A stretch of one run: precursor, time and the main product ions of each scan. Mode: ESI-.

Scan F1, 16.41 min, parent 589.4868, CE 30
strong (>30%): 409.4049
medium (5-30%): 93.8857 195.7650 303.9767 385.0505 586.8756

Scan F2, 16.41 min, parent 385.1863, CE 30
strong (>30%): 59.0138 95.9225 171.0702 369.2898 385.1807

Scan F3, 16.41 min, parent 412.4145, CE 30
strong (>30%): 59.0138 412.4156
medium (5-30%): 118.0137 227.9458

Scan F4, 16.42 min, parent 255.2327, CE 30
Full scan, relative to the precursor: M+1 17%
strong (>30%): 255.2324
weak (<5%): 87.0086

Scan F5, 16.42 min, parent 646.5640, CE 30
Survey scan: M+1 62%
strong (>30%): 78.3462 97.2124 114.4561 134.0273 156.7184 254.5671 287.5788 536.6777

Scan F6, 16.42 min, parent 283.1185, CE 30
strong (>30%): 99.0445

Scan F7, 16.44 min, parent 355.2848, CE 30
strong (>30%): 59.0139 179.1411 199.9200 226.8305 259.2491 317.1381 355.2875

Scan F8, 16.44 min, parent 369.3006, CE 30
strong (>30%): 59.0139 369.2957
medium (5-30%): 58.0503 84.9821 99.0462

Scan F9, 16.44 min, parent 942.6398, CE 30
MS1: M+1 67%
strong (>30%): 141.0168
medium (5-30%): 116.9548 240.7708 396.7863 821.5501 904.7810

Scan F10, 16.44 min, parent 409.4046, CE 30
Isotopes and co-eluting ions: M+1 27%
strong (>30%): 409.4050

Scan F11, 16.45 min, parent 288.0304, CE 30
strong (>30%): 59.0138
medium (5-30%): 203.9729 227.9731
weak (<5%): 185.9637 228.9807

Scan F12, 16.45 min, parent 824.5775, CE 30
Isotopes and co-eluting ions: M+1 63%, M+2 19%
strong (>30%): 281.2485 742.5769
medium (5-30%): 279.2350 293.2477 478.3275
weak (<5%): 279.2007 281.2092 282.2516 439.8345 460.3171 760.0484

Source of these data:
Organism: Caenorhabditis elegans
Acquired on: Thermo Orbitrap ID-X Tribrid
Preparation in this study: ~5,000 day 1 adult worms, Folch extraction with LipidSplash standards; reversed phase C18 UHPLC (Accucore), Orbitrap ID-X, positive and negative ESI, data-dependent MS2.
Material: whole worms (day 1 adults)
Time: day 1 adult
Genotype: wild type
Medium: NGM plates with OP50, 51 mM NaCl
Method: negative mode lipidomics, C18
Title: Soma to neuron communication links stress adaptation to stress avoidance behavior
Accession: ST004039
